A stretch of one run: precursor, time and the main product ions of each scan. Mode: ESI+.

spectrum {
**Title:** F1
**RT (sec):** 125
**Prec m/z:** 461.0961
257.069, 1.00;
275.079, 0.91;
327.075, 0.68;
433.102, 0.51;
239.058, 0.46;
299.080, 0.45;
415.089, 0.42;
355.071, 0.39;
293.091, 0.34;
285.066, 0.29;
339.076, 0.16;
328.077, 0.14;
267.053, 0.11;
276.081, 0.11;
345.083, 0.11;
144.981, 0.10;
311.084, 0.10;
331.070, 0.10
}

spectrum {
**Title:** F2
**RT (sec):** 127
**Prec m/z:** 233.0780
158.096, 1.00;
216.941, 0.68;
168.082, 0.40;
143.073, 0.35;
198.929, 0.23;
159.100, 0.16;
98.975, 0.15;
130.066, 0.14;
84.959, 0.14;
169.085, 0.13;
160.028, 0.13;
157.089, 0.12;
154.060, 0.11;
174.984, 0.10;
146.063, 0.10;
207.065, 0.09;
125.941, 0.09
}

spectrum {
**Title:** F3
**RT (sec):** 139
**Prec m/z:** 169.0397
84.961, 1.00;
132.044, 0.14;
102.971, 0.14;
97.009, 0.09;
88.953, 0.09;
120.981, 0.08;
142.983, 0.07;
121.030, 0.06;
116.998, 0.06;
152.951, 0.05;
91.056, 0.05;
142.020, 0.05;
137.044, 0.05;
162.022, 0.05
}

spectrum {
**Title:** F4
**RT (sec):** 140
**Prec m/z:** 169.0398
84.961, 1.00;
102.969, 0.24;
109.021, 0.09;
120.980, 0.09;
124.030, 0.08;
158.059, 0.06;
124.977, 0.06;
153.022, 0.06;
142.986, 0.06;
91.056, 0.05
}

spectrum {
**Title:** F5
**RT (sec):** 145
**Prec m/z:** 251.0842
234.951, 1.00;
174.036, 0.28;
173.029, 0.24;
158.084, 0.21;
216.941, 0.19;
201.024, 0.16;
169.054, 0.16;
187.062, 0.15;
192.047, 0.13;
143.074, 0.13;
219.034, 0.13;
198.931, 0.12;
234.060, 0.11;
130.063, 0.09;
216.047, 0.07;
157.079, 0.07;
117.057, 0.06;
235.953, 0.06
}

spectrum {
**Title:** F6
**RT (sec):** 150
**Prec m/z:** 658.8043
658.803, 1.00;
650.304, 0.07;
433.695, 0.06;
286.142, 0.06;
86.062, 0.05;
644.809, 0.05;
636.798, 0.05;
649.807, 0.05;
434.199, 0.04;
251.118, 0.04;
226.119, 0.04;
317.091, 0.04;
643.792, 0.04;
271.047, 0.04
}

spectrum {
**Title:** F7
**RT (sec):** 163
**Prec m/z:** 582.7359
582.737, 1.00;
568.739, 0.07;
501.332, 0.04;
247.047, 0.04;
574.757, 0.03;
527.712, 0.03;
337.103, 0.03;
569.245, 0.02;
574.237, 0.02;
338.111, 0.02;
575.254, 0.02;
273.066, 0.02;
299.081, 0.02;
102.091, 0.02;
319.112, 0.02;
229.036, 0.02;
267.125, 0.02;
554.230, 0.02
}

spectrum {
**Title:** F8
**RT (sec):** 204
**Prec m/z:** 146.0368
117.058, 1.00;
130.065, 0.87;
97.968, 0.16;
115.979, 0.10;
90.047, 0.08;
131.068, 0.08;
118.060, 0.07;
133.987, 0.07;
84.961, 0.06;
103.056, 0.05;
89.039, 0.05;
105.044, 0.04;
129.056, 0.04;
128.049, 0.04
}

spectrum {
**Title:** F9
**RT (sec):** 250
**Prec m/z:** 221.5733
147.081, 1.00;
91.054, 0.27;
98.976, 0.13;
148.084, 0.11;
116.987, 0.10;
119.086, 0.07;
93.071, 0.07;
174.986, 0.06;
176.983, 0.06;
117.068, 0.06;
84.961, 0.05;
79.055, 0.04;
81.070, 0.03;
147.028, 0.03
}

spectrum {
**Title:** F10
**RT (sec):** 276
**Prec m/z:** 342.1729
219.174, 1.00;
220.177, 0.19;
203.143, 0.12;
162.112, 0.07;
85.030, 0.04
}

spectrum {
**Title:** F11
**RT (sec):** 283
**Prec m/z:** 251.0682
209.117, 1.00;
153.055, 0.63;
135.045, 0.24;
139.038, 0.23;
98.975, 0.16;
210.120, 0.10;
116.983, 0.08;
131.086, 0.07;
203.056, 0.07;
234.948, 0.07;
121.103, 0.06;
189.046, 0.06;
95.087, 0.05;
119.084, 0.05;
217.075, 0.05;
91.054, 0.05;
200.948, 0.04;
245.106, 0.04
}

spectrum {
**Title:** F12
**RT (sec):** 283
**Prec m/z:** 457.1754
299.152, 1.00;
281.142, 0.92;
317.164, 0.30;
454.291, 0.26;
455.295, 0.14;
282.143, 0.14;
263.132, 0.13;
279.161, 0.12;
209.118, 0.10;
300.156, 0.09;
341.165, 0.09;
98.975, 0.09;
279.191, 0.09;
279.131, 0.08;
190.988, 0.07;
203.057, 0.07;
359.175, 0.07;
301.150, 0.06
}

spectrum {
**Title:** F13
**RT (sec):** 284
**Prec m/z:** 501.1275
299.152, 1.00;
281.143, 0.88;
317.163, 0.41;
299.119, 0.25;
323.153, 0.22;
300.156, 0.18;
263.133, 0.17;
341.161, 0.14;
190.986, 0.14;
325.168, 0.14;
343.181, 0.14;
282.146, 0.13;
209.118, 0.12;
367.179, 0.12;
355.141, 0.12;
359.170, 0.10;
489.200, 0.10;
295.159, 0.09
}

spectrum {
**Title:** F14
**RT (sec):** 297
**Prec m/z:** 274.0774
234.952, 1.00;
252.962, 0.41;
235.952, 0.16;
216.942, 0.15;
158.925, 0.08;
98.976, 0.08;
269.922, 0.07;
198.931, 0.06;
248.944, 0.06;
176.937, 0.06;
84.961, 0.05;
133.103, 0.05;
214.915, 0.05;
110.975, 0.05
}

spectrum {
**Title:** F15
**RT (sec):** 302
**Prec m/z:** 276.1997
234.952, 1.00;
252.961, 0.31;
98.975, 0.14;
216.940, 0.13;
163.148, 0.10;
235.952, 0.09;
236.952, 0.08;
176.936, 0.07;
158.926, 0.06;
250.940, 0.05;
198.926, 0.05;
145.103, 0.05;
232.927, 0.05;
161.129, 0.05;
107.088, 0.05;
81.071, 0.04;
95.086, 0.04;
93.070, 0.04
}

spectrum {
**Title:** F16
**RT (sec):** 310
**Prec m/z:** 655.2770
655.277, 1.00;
449.257, 0.03;
338.102, 0.03;
607.273, 0.02;
596.257, 0.02
}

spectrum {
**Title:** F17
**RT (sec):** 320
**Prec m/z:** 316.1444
180.102, 1.00;
149.059, 0.40;
240.055, 0.31;
258.066, 0.19;
222.044, 0.16;
124.076, 0.10;
105.034, 0.09;
181.106, 0.09;
204.033, 0.09;
138.089, 0.09;
196.067, 0.07;
214.075, 0.06;
224.062, 0.05;
242.073, 0.04;
122.061, 0.04;
120.082, 0.04;
134.097, 0.04;
178.054, 0.03
}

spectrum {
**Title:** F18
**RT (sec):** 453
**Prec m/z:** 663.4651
663.466, 1.00;
663.375, 0.04
}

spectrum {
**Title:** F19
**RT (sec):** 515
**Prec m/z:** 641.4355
641.438, 1.00;
322.865, 0.06;
370.874, 0.05;
362.856, 0.04
}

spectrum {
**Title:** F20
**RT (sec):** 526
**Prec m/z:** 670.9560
670.957, 1.00;
490.818, 0.10
}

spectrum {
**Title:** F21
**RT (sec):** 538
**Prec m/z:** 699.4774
699.481, 1.00;
226.952, 0.43;
158.965, 0.12;
540.747, 0.06
}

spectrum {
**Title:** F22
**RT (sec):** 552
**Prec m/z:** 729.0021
729.000, 1.00;
618.773, 0.08;
482.792, 0.07;
725.510, 0.07;
550.774, 0.06;
458.837, 0.06;
727.467, 0.06
}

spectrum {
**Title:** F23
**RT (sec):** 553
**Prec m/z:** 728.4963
728.499, 1.00;
550.782, 0.06;
252.877, 0.06;
320.862, 0.05;
430.841, 0.05
}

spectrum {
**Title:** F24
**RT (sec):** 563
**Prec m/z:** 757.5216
757.522, 1.00;
226.950, 0.07;
398.876, 0.04
}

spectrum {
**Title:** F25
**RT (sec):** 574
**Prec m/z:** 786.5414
786.539, 1.00;
226.953, 0.13;
398.880, 0.10;
558.809, 0.07;
466.859, 0.06;
534.852, 0.06;
628.758, 0.06;
242.925, 0.05;
158.968, 0.05;
420.857, 0.05;
488.841, 0.05;
580.769, 0.04;
516.781, 0.04
}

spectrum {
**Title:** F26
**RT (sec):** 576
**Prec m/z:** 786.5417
786.541, 1.00;
558.807, 0.13;
398.876, 0.08;
540.796, 0.08;
420.857, 0.07;
226.950, 0.06;
175.134, 0.06;
580.786, 0.06;
534.846, 0.06;
330.893, 0.06;
490.803, 0.05;
466.861, 0.05;
559.811, 0.05;
348.896, 0.05;
506.842, 0.04
}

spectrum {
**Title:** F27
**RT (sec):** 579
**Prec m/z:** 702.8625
226.951, 1.00;
158.964, 0.15;
362.929, 0.12;
90.977, 0.10;
430.913, 0.10;
294.933, 0.05
}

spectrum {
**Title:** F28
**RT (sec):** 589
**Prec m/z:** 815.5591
815.565, 1.00;
337.107, 0.14;
216.920, 0.06
}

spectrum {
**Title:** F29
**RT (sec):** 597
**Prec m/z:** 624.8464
622.029, 1.00;
226.952, 0.18;
623.033, 0.14;
540.007, 0.11;
216.923, 0.10;
158.965, 0.06;
558.012, 0.05;
621.422, 0.03;
475.989, 0.03;
477.991, 0.03;
331.953, 0.03
}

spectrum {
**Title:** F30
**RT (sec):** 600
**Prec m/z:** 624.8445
622.029, 1.00;
623.031, 0.16;
226.951, 0.15;
540.006, 0.08;
158.963, 0.06;
216.923, 0.06;
558.022, 0.04;
477.989, 0.04;
621.416, 0.04;
90.977, 0.03
}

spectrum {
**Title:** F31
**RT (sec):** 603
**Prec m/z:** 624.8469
622.029, 1.00;
623.034, 0.16;
226.950, 0.14;
540.007, 0.10;
216.922, 0.09;
158.965, 0.08;
621.419, 0.08;
90.977, 0.04;
558.011, 0.04;
393.970, 0.03;
477.985, 0.03
}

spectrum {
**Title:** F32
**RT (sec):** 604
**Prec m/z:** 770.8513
226.950, 1.00;
362.925, 0.27;
158.965, 0.15;
430.916, 0.10;
90.977, 0.10;
294.942, 0.08;
227.957, 0.03;
265.967, 0.03
}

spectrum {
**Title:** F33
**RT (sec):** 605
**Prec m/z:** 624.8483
622.030, 1.00;
226.952, 0.17;
623.033, 0.17;
216.921, 0.16;
158.964, 0.09;
540.006, 0.08;
218.919, 0.06;
621.411, 0.06;
622.426, 0.04;
477.994, 0.03;
558.012, 0.03;
90.977, 0.03
}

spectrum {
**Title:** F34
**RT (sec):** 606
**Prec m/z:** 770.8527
226.951, 1.00;
362.927, 0.23;
430.912, 0.16;
158.963, 0.14;
90.979, 0.07;
294.939, 0.05;
363.929, 0.04
}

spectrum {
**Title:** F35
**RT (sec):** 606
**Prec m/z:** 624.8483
622.027, 1.00;
226.951, 0.22;
623.035, 0.12;
216.921, 0.11;
540.002, 0.09;
158.963, 0.08;
621.415, 0.07;
477.986, 0.06;
558.015, 0.04;
622.422, 0.03;
90.978, 0.03;
218.922, 0.03
}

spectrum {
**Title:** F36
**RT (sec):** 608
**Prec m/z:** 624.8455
622.028, 1.00;
226.950, 0.20;
623.029, 0.20;
158.963, 0.12;
216.922, 0.12;
540.005, 0.12;
90.977, 0.07;
621.422, 0.05;
218.919, 0.05;
558.018, 0.04;
477.992, 0.03;
352.903, 0.03
}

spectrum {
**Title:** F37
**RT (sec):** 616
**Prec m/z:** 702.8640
226.952, 1.00;
158.964, 0.25;
362.926, 0.17;
430.911, 0.07;
90.978, 0.06;
294.938, 0.04
}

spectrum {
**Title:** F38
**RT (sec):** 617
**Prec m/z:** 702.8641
226.951, 1.00;
158.965, 0.21;
362.925, 0.11;
90.977, 0.07;
227.954, 0.06;
430.913, 0.06;
294.941, 0.06
}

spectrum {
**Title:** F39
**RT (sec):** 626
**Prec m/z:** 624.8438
622.028, 1.00;
226.952, 0.34;
216.923, 0.18;
623.031, 0.16;
158.962, 0.10;
621.422, 0.09;
540.011, 0.09;
90.977, 0.08;
558.015, 0.07;
218.919, 0.06;
621.946, 0.05;
352.894, 0.05;
622.419, 0.04
}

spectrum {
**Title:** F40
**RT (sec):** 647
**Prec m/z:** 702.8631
226.952, 1.00;
158.964, 0.23;
362.926, 0.16;
294.937, 0.07;
430.912, 0.07;
90.977, 0.07
}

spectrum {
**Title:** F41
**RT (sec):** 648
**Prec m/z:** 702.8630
226.951, 1.00;
158.964, 0.26;
362.926, 0.15;
294.940, 0.06;
430.915, 0.05;
90.977, 0.05;
227.956, 0.04
}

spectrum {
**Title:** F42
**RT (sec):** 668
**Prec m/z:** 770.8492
226.951, 1.00;
362.926, 0.23;
158.964, 0.16;
430.913, 0.15;
294.938, 0.10;
90.978, 0.04
}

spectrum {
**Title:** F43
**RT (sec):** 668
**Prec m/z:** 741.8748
226.951, 1.00;
265.962, 0.95;
158.964, 0.24;
401.935, 0.18;
90.977, 0.17;
129.987, 0.15;
200.952, 0.12;
362.927, 0.11;
294.940, 0.09;
469.925, 0.08;
197.974, 0.08;
266.960, 0.05;
336.926, 0.05
}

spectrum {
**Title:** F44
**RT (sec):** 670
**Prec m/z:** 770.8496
226.951, 1.00;
362.926, 0.23;
430.913, 0.15;
158.964, 0.12;
294.940, 0.08;
90.978, 0.04
}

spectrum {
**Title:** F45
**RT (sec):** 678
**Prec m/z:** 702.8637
226.951, 1.00;
158.965, 0.19;
362.928, 0.14;
294.938, 0.06;
430.914, 0.06;
90.976, 0.05
}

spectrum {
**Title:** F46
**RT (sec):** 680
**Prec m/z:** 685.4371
685.437, 1.00;
226.950, 0.02
}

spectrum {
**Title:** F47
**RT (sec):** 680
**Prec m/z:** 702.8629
226.952, 1.00;
158.964, 0.20;
362.925, 0.17;
294.938, 0.07;
430.912, 0.06;
90.977, 0.06;
227.951, 0.03
}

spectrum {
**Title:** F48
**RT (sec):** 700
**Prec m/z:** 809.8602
226.951, 1.00;
265.963, 0.88;
401.939, 0.23;
158.965, 0.22;
469.927, 0.18;
362.926, 0.17;
430.915, 0.11;
266.967, 0.09;
333.945, 0.08;
197.972, 0.08;
129.985, 0.08;
90.978, 0.07;
537.919, 0.06;
294.937, 0.04
}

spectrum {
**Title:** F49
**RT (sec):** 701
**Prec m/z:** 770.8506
226.951, 1.00;
362.925, 0.23;
430.913, 0.12;
158.964, 0.11;
294.938, 0.09;
90.977, 0.05;
227.956, 0.03
}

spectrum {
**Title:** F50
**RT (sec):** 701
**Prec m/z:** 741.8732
265.962, 1.00;
226.952, 0.63;
401.937, 0.14;
158.964, 0.13;
129.988, 0.12;
90.977, 0.09;
197.975, 0.08;
362.927, 0.08;
266.966, 0.08;
200.951, 0.06;
469.924, 0.06;
198.958, 0.05;
336.929, 0.05;
430.913, 0.05;
294.937, 0.05;
268.963, 0.05
}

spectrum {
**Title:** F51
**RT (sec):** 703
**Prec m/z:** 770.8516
226.951, 1.00;
362.927, 0.20;
430.914, 0.16;
158.963, 0.14;
294.938, 0.08;
227.953, 0.04;
90.977, 0.04
}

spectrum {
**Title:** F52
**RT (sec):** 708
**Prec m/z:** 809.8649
226.951, 1.00;
265.963, 0.85;
362.925, 0.23;
401.939, 0.20;
158.963, 0.13;
469.924, 0.12;
430.916, 0.11;
129.987, 0.10;
333.946, 0.07;
266.964, 0.06;
402.937, 0.05;
294.938, 0.05;
90.978, 0.05;
227.956, 0.05;
197.974, 0.04;
268.961, 0.04
}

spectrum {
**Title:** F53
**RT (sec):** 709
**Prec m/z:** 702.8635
226.951, 1.00;
158.964, 0.20;
362.926, 0.14;
90.977, 0.07;
430.915, 0.06;
294.940, 0.05;
227.953, 0.03
}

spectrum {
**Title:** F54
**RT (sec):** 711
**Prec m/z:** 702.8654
226.951, 1.00;
158.965, 0.19;
362.927, 0.12;
430.916, 0.06;
294.939, 0.06;
227.953, 0.05;
90.978, 0.05
}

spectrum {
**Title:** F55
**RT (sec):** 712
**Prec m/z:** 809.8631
226.951, 1.00;
265.962, 0.79;
401.939, 0.19;
129.988, 0.17;
158.964, 0.16;
197.977, 0.12;
362.927, 0.12;
430.922, 0.10;
469.926, 0.09;
333.951, 0.08;
266.966, 0.07;
90.976, 0.04;
294.935, 0.04;
268.965, 0.04
}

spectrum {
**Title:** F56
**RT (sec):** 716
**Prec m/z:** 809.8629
265.962, 1.00;
226.951, 0.87;
401.939, 0.29;
362.922, 0.18;
129.990, 0.16;
158.962, 0.11;
469.921, 0.10;
266.969, 0.10;
333.953, 0.09;
90.978, 0.07;
294.941, 0.07;
430.913, 0.06;
197.973, 0.05;
537.918, 0.04
}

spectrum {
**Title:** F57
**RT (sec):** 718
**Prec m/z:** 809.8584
265.962, 1.00;
226.951, 0.92;
401.939, 0.29;
362.928, 0.17;
129.989, 0.16;
469.923, 0.14;
158.963, 0.11;
333.955, 0.09;
90.976, 0.08;
294.937, 0.08;
197.974, 0.08;
430.909, 0.06;
402.938, 0.06;
470.934, 0.04
}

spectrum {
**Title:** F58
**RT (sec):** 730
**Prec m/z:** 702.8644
226.951, 1.00;
158.964, 0.21;
362.926, 0.17;
430.915, 0.08;
90.977, 0.06;
294.937, 0.05;
227.956, 0.04
}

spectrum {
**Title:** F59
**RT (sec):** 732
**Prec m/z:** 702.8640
226.952, 1.00;
158.964, 0.26;
362.925, 0.16;
430.914, 0.08;
90.977, 0.07;
294.938, 0.04;
227.955, 0.04
}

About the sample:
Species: Homo sapiens
Instrument: impact
Preparation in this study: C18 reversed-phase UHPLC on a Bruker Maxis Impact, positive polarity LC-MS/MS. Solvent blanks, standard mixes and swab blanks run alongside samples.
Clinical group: non-type 1 diabetes
Material: Urine
Method: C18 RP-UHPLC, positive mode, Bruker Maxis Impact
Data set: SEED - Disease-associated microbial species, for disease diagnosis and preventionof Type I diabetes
